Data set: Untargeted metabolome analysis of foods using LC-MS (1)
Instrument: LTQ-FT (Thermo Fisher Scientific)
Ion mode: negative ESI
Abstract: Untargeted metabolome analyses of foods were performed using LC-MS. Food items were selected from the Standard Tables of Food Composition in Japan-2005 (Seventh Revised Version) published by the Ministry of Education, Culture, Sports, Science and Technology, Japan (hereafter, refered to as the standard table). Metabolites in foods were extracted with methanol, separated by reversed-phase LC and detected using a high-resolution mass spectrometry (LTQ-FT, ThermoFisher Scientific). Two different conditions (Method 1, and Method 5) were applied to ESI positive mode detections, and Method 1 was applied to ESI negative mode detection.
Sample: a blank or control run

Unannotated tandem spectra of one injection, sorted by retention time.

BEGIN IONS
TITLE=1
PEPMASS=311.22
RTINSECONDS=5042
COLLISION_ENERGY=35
311.25 175
293.20 999
267.27 189
249.28 147
247.15 81
243.28 67
197.03 81
184.02 169
183.03 846
169.95 73
END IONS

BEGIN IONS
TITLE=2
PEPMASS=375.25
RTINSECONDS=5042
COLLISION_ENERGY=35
357.30 999
343.44 222
331.26 76
329.23 143
325.49 68
313.06 99
303.18 50
END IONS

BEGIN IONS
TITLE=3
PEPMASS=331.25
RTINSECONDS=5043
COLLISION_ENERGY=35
315.23 74
313.27 999
295.42 56
287.25 47
285.35 76
271.02 46
268.31 130
267.54 58
253.27 59
235.00 49
END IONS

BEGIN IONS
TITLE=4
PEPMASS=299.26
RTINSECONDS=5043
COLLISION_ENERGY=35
284.09 69
283.02 355
282.16 84
281.23 999
279.01 141
267.08 143
263.15 166
255.29 339
254.56 124
253.17 370
END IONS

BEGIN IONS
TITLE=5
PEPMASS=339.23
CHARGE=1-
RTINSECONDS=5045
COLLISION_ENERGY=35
323.40 109
321.30 999
295.19 46
183.01 190
END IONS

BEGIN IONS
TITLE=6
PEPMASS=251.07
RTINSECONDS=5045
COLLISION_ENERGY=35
251.15 999
232.84 270
224.27 342
223.18 401
214.85 154
209.22 317
208.37 203
207.13 272
195.09 238
183.20 147
END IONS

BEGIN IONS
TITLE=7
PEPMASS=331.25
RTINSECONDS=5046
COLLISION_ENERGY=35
317.23 49
313.26 999
287.07 116
284.98 103
269.33 71
253.31 92
237.11 57
184.09 55
END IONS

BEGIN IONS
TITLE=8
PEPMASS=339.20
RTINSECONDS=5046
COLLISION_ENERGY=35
323.27 133
321.24 999
295.09 73
183.09 243
END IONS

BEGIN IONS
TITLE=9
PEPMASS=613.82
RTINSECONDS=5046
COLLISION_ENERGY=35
596.09 999
595.20 826
593.05 491
569.08 279
567.99 297
567.28 420
555.30 291
527.83 488
428.36 331
260.96 302
END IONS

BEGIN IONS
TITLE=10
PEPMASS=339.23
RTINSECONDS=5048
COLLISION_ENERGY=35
323.45 108
321.23 999
295.04 122
275.25 45
182.98 192
END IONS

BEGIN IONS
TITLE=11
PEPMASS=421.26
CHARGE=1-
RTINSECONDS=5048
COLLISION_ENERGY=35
403.44 282
402.57 175
385.42 125
377.77 118
375.01 487
357.39 999
343.38 87
339.26 162
325.30 282
220.21 113
END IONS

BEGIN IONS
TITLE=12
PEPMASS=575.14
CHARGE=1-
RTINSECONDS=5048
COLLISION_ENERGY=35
557.37 134
556.73 56
532.92 83
531.20 999
530.39 101
529.30 51
528.43 100
520.06 47
501.36 137
457.46 57
END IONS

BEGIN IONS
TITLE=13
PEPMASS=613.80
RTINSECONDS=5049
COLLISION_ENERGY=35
595.63 999
567.52 342
545.56 224
541.33 249
519.69 481
517.79 332
468.23 231
432.93 217
412.46 228
411.40 197
END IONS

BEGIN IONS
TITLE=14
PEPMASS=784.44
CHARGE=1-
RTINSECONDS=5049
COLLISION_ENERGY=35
767.72 87
766.17 270
760.79 254
748.47 248
737.98 92
728.43 111
498.45 123
454.09 999
439.52 106
423.62 107
END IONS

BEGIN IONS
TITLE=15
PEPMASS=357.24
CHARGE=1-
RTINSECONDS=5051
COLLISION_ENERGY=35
341.38 85
339.34 999
323.24 159
313.24 58
285.32 44
271.22 41
END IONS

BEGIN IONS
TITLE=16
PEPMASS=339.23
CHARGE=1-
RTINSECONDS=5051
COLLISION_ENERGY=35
339.36 81
323.25 263
321.32 999
295.11 92
183.06 213
END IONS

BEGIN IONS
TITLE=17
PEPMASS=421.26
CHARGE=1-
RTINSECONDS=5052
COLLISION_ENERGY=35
403.26 935
390.90 140
377.87 484
375.08 334
373.28 118
357.30 999
341.27 134
339.37 532
332.78 102
325.38 445
END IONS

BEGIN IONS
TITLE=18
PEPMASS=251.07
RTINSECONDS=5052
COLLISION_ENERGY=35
251.19 999
233.07 321
222.88 76
209.17 477
207.01 451
195.07 125
183.36 73
180.76 79
167.38 89
160.79 138
END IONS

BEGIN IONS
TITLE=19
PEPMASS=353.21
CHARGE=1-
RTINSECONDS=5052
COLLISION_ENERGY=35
337.30 95
336.08 61
335.26 999
309.09 79
259.33 108
END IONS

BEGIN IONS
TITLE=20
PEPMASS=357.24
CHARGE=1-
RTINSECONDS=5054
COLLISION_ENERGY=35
341.26 97
339.29 999
323.23 109
313.27 65
299.27 42
285.31 54
END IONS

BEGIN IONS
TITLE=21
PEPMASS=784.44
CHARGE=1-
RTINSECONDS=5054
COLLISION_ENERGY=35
776.85 62
766.86 64
766.01 97
748.49 379
716.22 117
624.04 58
590.88 93
456.23 65
454.26 999
452.31 85
END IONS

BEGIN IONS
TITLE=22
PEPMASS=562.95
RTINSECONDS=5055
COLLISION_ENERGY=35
553.94 286
545.33 749
544.27 487
517.72 485
517.02 786
516.07 999
507.53 832
475.13 282
464.24 281
422.42 265
END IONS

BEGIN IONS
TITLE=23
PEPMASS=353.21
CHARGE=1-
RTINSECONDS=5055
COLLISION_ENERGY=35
337.23 246
335.24 999
317.70 48
259.29 84
END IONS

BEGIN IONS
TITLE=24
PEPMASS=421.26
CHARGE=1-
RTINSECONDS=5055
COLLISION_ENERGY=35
417.47 173
403.24 999
386.01 211
377.98 264
375.90 405
374.88 503
357.40 594
341.41 161
339.38 711
325.27 383
END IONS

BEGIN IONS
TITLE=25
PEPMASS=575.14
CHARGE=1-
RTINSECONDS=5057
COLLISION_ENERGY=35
531.13 999
529.78 47
519.12 46
501.19 195
487.10 52
END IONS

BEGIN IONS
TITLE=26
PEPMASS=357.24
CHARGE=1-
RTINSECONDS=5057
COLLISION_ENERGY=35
341.32 122
339.29 999
323.24 116
313.17 46
285.27 52
END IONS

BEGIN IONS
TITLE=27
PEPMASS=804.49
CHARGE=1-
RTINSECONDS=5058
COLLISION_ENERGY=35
787.50 46
785.89 202
762.61 47
758.56 999
757.83 300
751.80 50
740.51 155
724.30 64
712.86 77
661.62 50
END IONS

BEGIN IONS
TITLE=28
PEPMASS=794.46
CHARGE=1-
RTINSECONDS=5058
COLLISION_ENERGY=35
785.76 86
776.47 157
767.23 193
758.26 97
748.66 999
747.93 369
694.43 83
446.29 228
433.32 92
431.20 109
END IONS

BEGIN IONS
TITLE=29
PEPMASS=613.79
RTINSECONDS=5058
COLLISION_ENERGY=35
613.75 130
604.56 247
596.51 177
595.06 227
591.28 370
568.18 309
567.16 999
555.99 150
542.89 147
372.15 167
END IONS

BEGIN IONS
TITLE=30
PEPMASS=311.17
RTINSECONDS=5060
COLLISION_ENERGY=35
311.29 124
293.26 648
283.05 50
267.11 167
253.36 46
249.27 199
198.05 63
197.09 88
184.06 164
182.97 999
END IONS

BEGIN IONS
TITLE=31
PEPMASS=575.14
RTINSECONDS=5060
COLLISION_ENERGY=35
566.06 53
557.29 143
556.55 113
554.09 41
539.26 45
531.12 999
523.77 57
501.20 192
486.87 55
243.83 70
END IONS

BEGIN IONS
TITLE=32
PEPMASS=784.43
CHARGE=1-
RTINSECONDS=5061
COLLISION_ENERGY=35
749.06 106
748.29 165
738.14 71
716.03 45
454.19 999
END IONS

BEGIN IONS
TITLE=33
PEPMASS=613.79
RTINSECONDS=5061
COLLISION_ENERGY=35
605.40 999
595.92 807
594.89 875
579.53 434
577.46 627
569.31 693
567.75 792
566.74 616
484.90 552
443.08 783
END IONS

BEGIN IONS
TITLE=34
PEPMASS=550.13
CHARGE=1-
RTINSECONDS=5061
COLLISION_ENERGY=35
543.17 74
531.99 227
526.79 185
525.17 114
514.25 311
504.11 150
471.03 71
454.22 999
219.87 852
201.80 79
END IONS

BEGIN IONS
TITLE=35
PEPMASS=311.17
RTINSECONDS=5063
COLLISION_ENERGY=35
311.24 208
293.10 734
267.35 124
249.42 128
226.25 45
198.15 61
197.09 93
184.05 261
182.95 999
169.41 43
END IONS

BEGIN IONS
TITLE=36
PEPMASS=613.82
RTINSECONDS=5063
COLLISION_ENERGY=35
604.39 555
595.68 408
595.05 350
585.95 655
584.17 406
582.80 753
577.26 611
568.16 999
540.83 410
458.59 647
END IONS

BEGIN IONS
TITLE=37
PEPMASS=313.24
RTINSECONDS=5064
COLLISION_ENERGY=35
294.93 999
269.26 82
267.17 89
253.28 40
251.36 83
197.31 49
END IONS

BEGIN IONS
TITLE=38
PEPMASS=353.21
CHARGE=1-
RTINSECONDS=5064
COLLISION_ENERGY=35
337.13 238
336.18 48
335.26 999
317.17 79
309.19 101
263.11 75
259.24 113
183.20 77
END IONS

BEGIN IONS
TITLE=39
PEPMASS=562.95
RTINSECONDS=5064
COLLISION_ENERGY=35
545.16 734
544.19 443
532.04 295
525.99 312
518.72 832
516.23 999
501.43 324
500.67 270
448.21 332
360.88 319
END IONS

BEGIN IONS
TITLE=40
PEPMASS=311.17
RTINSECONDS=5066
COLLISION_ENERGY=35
311.38 162
293.19 895
267.19 202
249.22 218
247.24 78
243.02 47
198.04 47
197.00 120
184.00 213
182.96 999
END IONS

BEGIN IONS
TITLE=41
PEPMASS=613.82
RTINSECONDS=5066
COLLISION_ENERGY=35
604.35 469
596.26 999
594.27 134
584.07 214
568.31 191
567.19 201
486.99 204
467.91 337
411.55 463
360.56 171
END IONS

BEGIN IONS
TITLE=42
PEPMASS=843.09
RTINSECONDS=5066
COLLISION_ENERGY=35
810.30 290
806.10 452
774.29 398
769.12 482
763.57 718
746.66 944
729.64 999
578.48 441
512.38 663
334.47 627
END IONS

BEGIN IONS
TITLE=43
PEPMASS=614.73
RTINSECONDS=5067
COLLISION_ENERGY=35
614.64 309
606.45 310
597.30 323
596.48 999
582.37 304
568.04 310
557.01 297
543.15 387
534.37 381
527.06 313
END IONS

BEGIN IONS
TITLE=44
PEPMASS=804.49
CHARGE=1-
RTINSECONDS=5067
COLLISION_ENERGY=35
772.14 44
758.39 999
742.47 126
740.64 41
712.47 84
642.79 50
638.80 47
474.43 77
410.15 94
END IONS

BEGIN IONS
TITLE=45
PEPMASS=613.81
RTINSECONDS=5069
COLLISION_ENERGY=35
605.69 775
595.14 489
577.21 468
570.60 515
568.28 732
567.26 794
560.17 569
517.14 999
471.01 547
334.15 640
END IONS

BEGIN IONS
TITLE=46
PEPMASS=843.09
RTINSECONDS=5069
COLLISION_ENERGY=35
825.35 780
806.22 999
798.74 399
783.35 444
781.09 667
773.41 214
759.15 176
757.37 186
512.23 180
447.24 261
END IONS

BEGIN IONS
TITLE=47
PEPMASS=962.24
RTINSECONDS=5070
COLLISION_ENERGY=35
956.91 634
948.96 164
943.43 378
897.11 999
894.15 591
892.78 213
888.37 197
848.49 874
575.34 698
END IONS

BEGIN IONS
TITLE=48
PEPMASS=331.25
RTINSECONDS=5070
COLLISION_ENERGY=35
313.36 999
294.98 94
287.14 91
251.34 74
235.04 66
END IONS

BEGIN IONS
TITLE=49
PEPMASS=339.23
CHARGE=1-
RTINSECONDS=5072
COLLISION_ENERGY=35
323.24 180
321.27 999
182.98 154
END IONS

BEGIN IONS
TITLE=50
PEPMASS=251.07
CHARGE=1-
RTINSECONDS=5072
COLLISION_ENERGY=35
251.15 999
233.39 148
232.48 155
223.21 316
222.14 276
209.24 861
207.01 509
197.26 161
195.20 721
136.93 149
END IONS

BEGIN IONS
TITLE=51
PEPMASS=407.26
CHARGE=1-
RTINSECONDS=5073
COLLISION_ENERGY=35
389.33 999
END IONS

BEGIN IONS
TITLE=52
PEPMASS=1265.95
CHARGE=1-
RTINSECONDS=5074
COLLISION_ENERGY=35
1265.95 103
1247.94 43
1211.16 255
1191.37 80
1165.20 110
1105.87 999
1006.21 95
END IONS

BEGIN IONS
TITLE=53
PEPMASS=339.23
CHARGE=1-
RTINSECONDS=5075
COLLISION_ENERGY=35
323.37 177
321.33 999
295.40 73
183.07 183
END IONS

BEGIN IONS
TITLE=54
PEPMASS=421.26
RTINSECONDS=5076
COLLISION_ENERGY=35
403.40 724
393.41 86
357.36 999
353.15 107
339.21 673
325.38 439
313.77 129
283.55 119
215.14 87
213.07 97
END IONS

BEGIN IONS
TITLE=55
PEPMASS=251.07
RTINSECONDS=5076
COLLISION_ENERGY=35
251.18 999
234.97 146
233.13 370
215.38 104
209.29 349
207.19 431
195.27 279
183.30 176
160.86 202
155.02 401
END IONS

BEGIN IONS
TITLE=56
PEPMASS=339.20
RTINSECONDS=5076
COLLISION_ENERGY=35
323.32 199
321.23 999
295.31 51
183.03 180
END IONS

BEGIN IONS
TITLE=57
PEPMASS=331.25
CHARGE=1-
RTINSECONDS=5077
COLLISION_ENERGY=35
313.18 999
302.86 74
295.26 52
269.41 84
253.22 66
235.07 116
END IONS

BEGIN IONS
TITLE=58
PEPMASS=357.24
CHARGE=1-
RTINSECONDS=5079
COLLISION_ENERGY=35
341.27 46
339.29 999
323.34 171
313.32 40
285.23 41
271.22 43
243.20 40
END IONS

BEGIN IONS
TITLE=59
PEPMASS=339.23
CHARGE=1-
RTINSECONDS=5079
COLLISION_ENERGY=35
323.26 149
321.25 999
295.26 82
182.91 171
END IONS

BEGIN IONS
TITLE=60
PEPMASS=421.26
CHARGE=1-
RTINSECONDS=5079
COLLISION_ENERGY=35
412.40 52
405.19 53
404.13 53
403.21 423
376.93 109
375.02 715
357.27 999
339.28 371
325.31 171
241.22 45
END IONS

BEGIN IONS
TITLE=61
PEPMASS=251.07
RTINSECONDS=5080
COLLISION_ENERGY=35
251.19 999
235.30 216
233.01 300
214.89 566
209.18 824
207.23 420
206.54 224
195.36 302
183.17 359
96.97 216
END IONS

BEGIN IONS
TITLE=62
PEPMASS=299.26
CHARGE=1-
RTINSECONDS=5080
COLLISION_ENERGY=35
283.17 518
282.07 155
281.26 999
263.96 165
263.09 320
255.43 377
254.62 280
253.39 481
237.30 272
199.10 174
END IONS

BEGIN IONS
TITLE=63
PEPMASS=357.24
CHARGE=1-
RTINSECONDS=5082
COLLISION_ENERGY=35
341.35 86
339.23 999
323.31 132
257.26 42
END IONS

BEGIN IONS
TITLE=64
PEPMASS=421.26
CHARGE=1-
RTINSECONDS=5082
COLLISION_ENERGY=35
404.09 190
403.28 902
377.23 130
375.09 635
357.35 999
355.24 145
353.21 154
341.50 244
339.40 770
325.37 618
END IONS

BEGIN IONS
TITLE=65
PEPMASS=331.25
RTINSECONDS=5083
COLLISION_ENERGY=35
313.32 999
304.04 59
295.21 50
269.39 219
255.43 109
251.37 106
234.90 44
END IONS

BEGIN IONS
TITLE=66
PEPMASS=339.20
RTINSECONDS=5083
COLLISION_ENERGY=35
323.21 199
321.27 999
182.96 204
END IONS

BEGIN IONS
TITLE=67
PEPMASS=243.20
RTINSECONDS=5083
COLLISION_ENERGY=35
227.16 189
225.96 401
225.17 999
206.81 163
200.34 159
199.18 194
197.16 181
182.17 72
181.17 78
92.90 131
END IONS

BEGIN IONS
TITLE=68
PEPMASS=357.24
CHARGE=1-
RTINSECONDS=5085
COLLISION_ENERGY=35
341.34 98
339.27 999
323.26 177
285.14 43
END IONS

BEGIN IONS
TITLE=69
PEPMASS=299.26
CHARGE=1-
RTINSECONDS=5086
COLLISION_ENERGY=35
283.06 639
281.30 999
263.09 278
261.90 81
255.08 839
253.37 467
239.25 98
237.28 414
185.45 161
182.93 106
END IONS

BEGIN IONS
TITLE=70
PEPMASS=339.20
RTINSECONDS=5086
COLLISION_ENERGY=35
323.33 204
321.24 999
295.33 44
183.04 190
END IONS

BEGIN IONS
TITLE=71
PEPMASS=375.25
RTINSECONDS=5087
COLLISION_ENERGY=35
375.07 103
359.25 180
357.37 999
355.08 87
349.15 65
343.24 267
339.50 60
331.66 131
329.26 140
267.35 65
END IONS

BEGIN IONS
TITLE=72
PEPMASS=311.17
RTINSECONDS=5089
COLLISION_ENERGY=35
311.26 173
293.22 621
267.23 84
249.24 294
247.26 60
239.30 77
197.06 173
184.00 125
182.92 999
END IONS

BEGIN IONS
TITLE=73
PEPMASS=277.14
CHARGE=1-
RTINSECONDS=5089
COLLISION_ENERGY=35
259.06 356
249.34 57
235.21 174
233.11 904
229.11 65
205.18 232
134.97 428
133.97 999
127.05 674
121.04 99
END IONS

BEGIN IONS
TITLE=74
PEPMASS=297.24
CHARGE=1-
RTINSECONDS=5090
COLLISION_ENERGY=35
283.08 659
281.39 999
280.78 369
263.86 208
263.08 180
255.20 690
254.36 377
253.35 462
237.13 523
184.82 162
END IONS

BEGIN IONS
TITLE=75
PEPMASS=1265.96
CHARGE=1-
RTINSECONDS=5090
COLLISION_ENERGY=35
1230.35 135
1112.41 141
1106.05 999
793.94 65
END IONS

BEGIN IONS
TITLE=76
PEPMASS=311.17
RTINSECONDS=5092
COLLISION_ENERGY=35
311.15 233
293.17 804
283.30 50
267.22 114
249.33 154
198.13 75
197.00 112
184.00 209
183.04 999
170.00 55
END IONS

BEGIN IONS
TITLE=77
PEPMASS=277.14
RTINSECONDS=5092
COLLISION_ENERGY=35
259.08 274
235.23 258
233.15 799
205.05 210
147.12 121
135.02 251
134.01 999
127.07 479
120.83 166
107.05 118
END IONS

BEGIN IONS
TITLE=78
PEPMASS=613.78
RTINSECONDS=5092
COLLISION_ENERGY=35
595.94 730
590.92 621
585.16 473
568.34 586
534.74 465
533.47 495
501.03 525
499.51 999
458.07 612
385.11 559
END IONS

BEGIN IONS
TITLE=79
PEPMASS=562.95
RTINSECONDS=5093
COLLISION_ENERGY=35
544.05 396
527.13 343
518.19 999
517.36 385
508.30 412
482.87 402
465.45 626
448.45 389
404.20 537
311.14 386
END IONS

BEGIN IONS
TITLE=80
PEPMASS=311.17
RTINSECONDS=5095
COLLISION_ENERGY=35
311.32 77
293.22 710
267.13 111
249.30 148
247.25 60
239.22 48
196.96 106
184.07 224
183.00 999
169.92 44
END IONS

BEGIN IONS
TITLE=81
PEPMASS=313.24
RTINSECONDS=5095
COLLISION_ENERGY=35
297.26 92
295.24 999
294.32 106
269.25 235
266.78 115
253.27 124
251.36 214
199.15 75
197.30 109
185.06 74
END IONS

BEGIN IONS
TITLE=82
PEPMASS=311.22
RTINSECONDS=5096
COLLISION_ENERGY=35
311.13 163
293.20 763
283.41 70
267.14 119
249.29 273
247.14 55
211.14 55
197.11 109
183.94 205
183.07 999
END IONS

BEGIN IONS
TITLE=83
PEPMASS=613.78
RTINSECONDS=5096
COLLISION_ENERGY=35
596.12 776
595.06 999
593.66 182
568.68 208
567.87 230
567.10 214
551.13 287
540.58 171
483.99 233
433.63 256
END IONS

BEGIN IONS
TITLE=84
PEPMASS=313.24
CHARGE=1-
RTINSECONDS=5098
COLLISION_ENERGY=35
297.31 113
295.31 999
269.30 436
267.20 155
253.30 153
251.24 278
241.22 73
197.28 170
184.96 55
183.26 52
END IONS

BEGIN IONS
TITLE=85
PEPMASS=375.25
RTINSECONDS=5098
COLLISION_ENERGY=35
369.40 44
359.02 79
357.32 999
343.44 134
342.73 66
339.21 56
331.38 51
307.19 48
277.54 59
255.08 47
END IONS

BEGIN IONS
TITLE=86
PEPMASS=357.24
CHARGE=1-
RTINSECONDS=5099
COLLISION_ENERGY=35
342.30 93
341.24 152
340.31 999
339.32 735
330.68 50
324.36 292
323.30 119
286.31 88
285.19 82
271.17 66
END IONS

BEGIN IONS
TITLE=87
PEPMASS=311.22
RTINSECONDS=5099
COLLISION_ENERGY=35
311.29 220
293.18 753
267.27 304
249.31 164
243.25 97
239.15 72
198.15 103
197.03 84
183.95 224
182.96 999
END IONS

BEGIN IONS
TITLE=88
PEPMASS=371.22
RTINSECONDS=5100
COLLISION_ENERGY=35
355.35 122
353.37 999
352.65 162
335.35 91
327.08 141
325.22 62
END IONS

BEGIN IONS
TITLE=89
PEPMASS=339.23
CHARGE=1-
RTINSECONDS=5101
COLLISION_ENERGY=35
323.26 150
321.26 999
183.00 207
END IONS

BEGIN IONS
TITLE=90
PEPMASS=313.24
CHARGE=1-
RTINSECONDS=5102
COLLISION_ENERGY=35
297.29 179
295.20 999
269.47 315
268.65 97
267.32 95
253.26 180
251.28 341
199.20 99
197.28 110
184.91 193
END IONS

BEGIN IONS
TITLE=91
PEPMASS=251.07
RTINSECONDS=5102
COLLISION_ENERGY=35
251.18 999
234.81 231
233.20 747
222.79 353
214.90 487
209.16 902
207.06 381
195.28 746
183.15 221
181.22 368
END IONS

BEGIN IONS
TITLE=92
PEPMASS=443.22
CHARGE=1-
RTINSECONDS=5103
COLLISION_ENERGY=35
424.96 513
407.26 297
403.20 174
399.17 256
397.29 239
389.25 456
388.13 171
387.36 999
353.38 506
277.37 250
END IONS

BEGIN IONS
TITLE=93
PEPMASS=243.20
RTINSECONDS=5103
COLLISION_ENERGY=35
227.16 480
226.11 198
225.19 999
223.05 126
199.09 180
197.08 422
183.32 125
181.27 193
113.19 76
93.03 87
END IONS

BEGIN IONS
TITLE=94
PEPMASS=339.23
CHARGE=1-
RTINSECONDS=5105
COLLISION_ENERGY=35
323.30 172
322.36 50
321.26 999
183.00 244
END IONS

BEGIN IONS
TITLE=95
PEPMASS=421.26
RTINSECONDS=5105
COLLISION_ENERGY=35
403.20 828
377.69 124
374.95 244
357.31 999
343.14 58
341.23 132
339.29 195
325.37 337
321.38 55
171.07 64
END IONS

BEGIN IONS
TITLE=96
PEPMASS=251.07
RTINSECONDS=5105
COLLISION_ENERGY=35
251.20 715
235.25 195
233.11 606
223.10 236
222.33 242
209.15 999
207.10 849
195.33 471
181.45 162
111.33 190
END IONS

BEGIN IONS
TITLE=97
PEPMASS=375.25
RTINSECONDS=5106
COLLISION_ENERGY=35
357.30 999
355.37 83
343.35 187
341.21 53
339.21 85
334.35 49
330.97 119
314.89 45
288.17 50
END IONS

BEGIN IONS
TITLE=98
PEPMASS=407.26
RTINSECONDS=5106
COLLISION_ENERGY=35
389.35 999
END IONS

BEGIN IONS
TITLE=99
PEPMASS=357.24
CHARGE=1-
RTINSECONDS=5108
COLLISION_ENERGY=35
341.29 124
339.35 999
323.30 150
END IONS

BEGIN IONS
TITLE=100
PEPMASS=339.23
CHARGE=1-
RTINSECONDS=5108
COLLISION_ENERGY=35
323.25 196
321.30 999
183.01 138
END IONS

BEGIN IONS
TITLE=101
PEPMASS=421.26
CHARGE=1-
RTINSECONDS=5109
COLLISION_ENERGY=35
403.40 999
389.51 172
375.19 302
357.39 719
356.75 149
339.24 246
337.26 96
325.38 491
321.41 120
283.25 99
END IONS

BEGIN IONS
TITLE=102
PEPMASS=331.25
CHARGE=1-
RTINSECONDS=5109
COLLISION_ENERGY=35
314.08 86
313.21 999
311.04 66
303.26 72
295.38 89
289.21 74
287.30 128
285.09 75
269.16 106
251.34 86
END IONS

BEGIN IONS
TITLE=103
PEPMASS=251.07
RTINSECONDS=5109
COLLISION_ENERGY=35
251.18 999
232.93 423
222.95 672
215.88 112
209.17 242
207.34 92
205.13 247
195.25 273
183.08 725
111.16 97
END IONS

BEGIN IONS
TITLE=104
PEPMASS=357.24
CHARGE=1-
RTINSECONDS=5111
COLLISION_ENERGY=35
341.29 97
339.25 999
323.25 150
285.33 59
END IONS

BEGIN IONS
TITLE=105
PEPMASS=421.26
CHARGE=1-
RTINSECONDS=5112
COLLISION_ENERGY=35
404.39 175
403.30 519
375.08 618
372.13 225
357.31 999
353.24 174
341.38 103
339.38 287
325.35 264
321.49 211
END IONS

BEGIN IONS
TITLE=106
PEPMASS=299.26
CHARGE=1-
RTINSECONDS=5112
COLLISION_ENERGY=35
284.23 71
283.20 176
281.22 999
263.17 79
261.96 73
255.23 458
254.61 114
253.23 143
237.29 154
227.08 90
END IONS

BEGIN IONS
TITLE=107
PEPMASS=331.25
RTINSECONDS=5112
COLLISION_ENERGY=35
313.21 999
295.16 58
285.16 55
253.16 81
251.37 78
END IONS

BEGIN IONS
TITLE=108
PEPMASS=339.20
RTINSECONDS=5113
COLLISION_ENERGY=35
323.25 258
321.25 999
295.29 46
183.06 208
END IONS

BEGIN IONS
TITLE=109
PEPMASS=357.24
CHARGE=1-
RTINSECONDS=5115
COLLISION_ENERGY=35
341.36 106
339.24 999
323.27 151
285.27 67
END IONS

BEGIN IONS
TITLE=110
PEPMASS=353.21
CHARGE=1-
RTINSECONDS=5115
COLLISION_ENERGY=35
337.27 246
336.22 112
335.27 999
309.07 63
259.28 118
END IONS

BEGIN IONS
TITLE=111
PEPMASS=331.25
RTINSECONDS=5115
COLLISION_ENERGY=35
313.24 999
295.29 46
287.30 44
271.05 48
269.20 59
251.29 69
233.09 41
END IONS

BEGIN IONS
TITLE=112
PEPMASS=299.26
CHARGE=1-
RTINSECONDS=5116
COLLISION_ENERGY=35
283.06 363
281.18 999
263.93 208
263.10 187
262.02 64
255.24 460
253.37 930
239.11 110
237.26 250
225.44 148
END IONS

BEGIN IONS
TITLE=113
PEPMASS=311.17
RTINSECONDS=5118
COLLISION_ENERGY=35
311.33 151
293.26 731
267.14 140
249.35 236
247.12 113
198.12 91
197.09 102
184.07 312
182.98 999
169.99 68
END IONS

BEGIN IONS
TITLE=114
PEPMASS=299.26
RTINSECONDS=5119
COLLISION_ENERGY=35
283.88 183
282.86 160
281.21 999
263.97 116
261.85 192
255.11 392
253.40 202
239.30 154
237.24 199
205.12 162
END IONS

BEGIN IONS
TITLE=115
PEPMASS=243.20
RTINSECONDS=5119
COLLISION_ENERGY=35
227.10 565
226.01 197
225.10 999
223.16 129
213.29 188
202.71 120
201.18 115
199.04 620
197.20 588
174.89 281
END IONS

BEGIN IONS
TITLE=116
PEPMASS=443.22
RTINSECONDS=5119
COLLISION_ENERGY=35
424.97 999
399.34 307
397.03 274
389.59 123
388.34 206
387.46 448
383.37 113
355.27 117
353.40 397
337.25 261
END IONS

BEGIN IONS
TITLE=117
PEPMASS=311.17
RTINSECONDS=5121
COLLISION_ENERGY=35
311.31 173
293.23 731
267.21 190
249.40 124
247.25 107
239.04 66
198.08 69
197.14 106
183.99 87
183.06 999
END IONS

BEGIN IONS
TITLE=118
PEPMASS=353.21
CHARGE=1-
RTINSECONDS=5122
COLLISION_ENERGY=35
337.34 199
336.44 59
335.23 999
317.31 61
309.19 66
259.35 124
END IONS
